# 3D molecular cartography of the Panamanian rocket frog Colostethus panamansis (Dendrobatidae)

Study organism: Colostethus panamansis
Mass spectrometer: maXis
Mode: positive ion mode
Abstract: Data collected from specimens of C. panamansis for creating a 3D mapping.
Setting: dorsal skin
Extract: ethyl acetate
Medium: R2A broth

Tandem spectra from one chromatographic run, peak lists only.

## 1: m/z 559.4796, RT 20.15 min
153.051 122
158.965 826
216.922 615
218.921 306
226.952 999
228.952 131
231.094 118
251.024 188
280.913 107
286.049 112

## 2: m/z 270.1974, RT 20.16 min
98.062 92
126.090 171
140.106 242
141.117 77
167.115 280
168.101 650
179.118 79
207.149 228
225.160 999
226.154 191

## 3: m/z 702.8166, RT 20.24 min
158.965 198
216.924 57
226.951 999
227.956 58
294.940 54
362.926 198
430.920 53

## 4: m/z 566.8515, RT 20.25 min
158.963 492
226.951 999
281.292 135
282.278 937
283.283 161
299.303 120
309.324 91
310.308 826
311.314 306
327.334 141

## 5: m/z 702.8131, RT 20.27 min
158.963 217
226.951 999
362.927 231

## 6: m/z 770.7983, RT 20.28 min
158.963 90
226.951 999
362.924 232
430.912 100

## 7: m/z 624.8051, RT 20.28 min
158.964 135
216.920 166
218.919 54
226.950 275
455.981 43
539.998 92
558.016 43
622.026 999
623.032 195

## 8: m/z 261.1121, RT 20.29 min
136.086 927
167.070 764
203.148 927
230.133 917
259.141 999

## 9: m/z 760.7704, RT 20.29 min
158.964 170
216.921 472
218.920 145
226.952 999
352.894 173
353.903 76
354.890 118
420.878 180
422.882 155
430.903 94

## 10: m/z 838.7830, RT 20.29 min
158.964 138
226.951 999
227.953 58
294.939 85
352.892 41
362.926 502
430.912 373

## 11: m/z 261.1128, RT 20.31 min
111.111 571
125.046 452
136.087 999
151.073 428
158.110 696
161.097 446
216.173 464
230.131 440

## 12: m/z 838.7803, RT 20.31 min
158.963 193
226.950 999
227.955 55
232.900 43
294.938 78
362.926 579
377.251 59
430.906 297
431.917 57

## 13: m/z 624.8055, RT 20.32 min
158.964 95
216.924 213
218.920 64
226.950 209
352.897 45
393.966 46
477.987 84
540.005 100
622.029 999
623.027 221

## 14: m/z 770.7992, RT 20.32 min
99.081 42
158.964 223
216.923 81
226.950 999
227.955 47
251.034 95
294.933 52
362.927 281
430.910 116

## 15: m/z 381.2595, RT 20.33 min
112.076 120
126.091 136
180.100 130
206.116 168
225.159 109
234.111 311
236.127 170
291.171 540
336.226 999
337.240 128

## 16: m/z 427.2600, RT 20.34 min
103.116 122
167.105 105
185.116 153
270.164 102
298.164 999
299.165 101
325.215 122
382.232 598
383.242 126
410.291 148

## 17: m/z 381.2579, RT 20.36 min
126.090 220
180.099 192
225.159 136
234.113 479
236.128 164
279.170 251
291.170 836
292.175 170
336.227 999
337.229 129

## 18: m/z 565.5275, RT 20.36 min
158.965 146
226.950 226
281.293 186
282.278 918
283.283 220
299.304 208
309.324 230
310.309 999
311.313 212
327.337 243

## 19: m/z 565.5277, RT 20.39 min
158.965 89
226.951 127
281.293 192
282.279 999
283.282 136
299.302 183
309.327 178
310.309 884
311.312 168
327.338 133

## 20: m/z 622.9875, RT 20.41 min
331.957 186
393.972 233
413.964 168
415.970 264
455.992 228
475.990 293
477.985 559
540.007 999
541.005 158
558.016 440

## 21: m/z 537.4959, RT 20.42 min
254.248 71
281.291 139
282.278 999
283.279 218
299.306 51
310.315 103

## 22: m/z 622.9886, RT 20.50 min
289.942 109
393.972 206
413.979 120
415.973 148
455.987 190
475.993 205
477.991 388
540.007 999
541.000 112
558.017 382

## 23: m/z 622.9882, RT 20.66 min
331.953 147
393.972 174
413.978 145
415.972 114
455.988 194
475.994 188
477.988 444
540.007 999
541.011 115
558.015 413

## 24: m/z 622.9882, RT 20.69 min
331.953 114
393.971 211
413.979 163
415.972 154
455.985 218
475.994 334
477.989 351
540.005 999
541.005 117
558.017 339

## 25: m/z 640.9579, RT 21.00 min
123.998 414
319.115 547
367.039 533
442.765 970
480.840 400
492.859 400
499.833 433
516.736 404
538.883 461
602.028 999
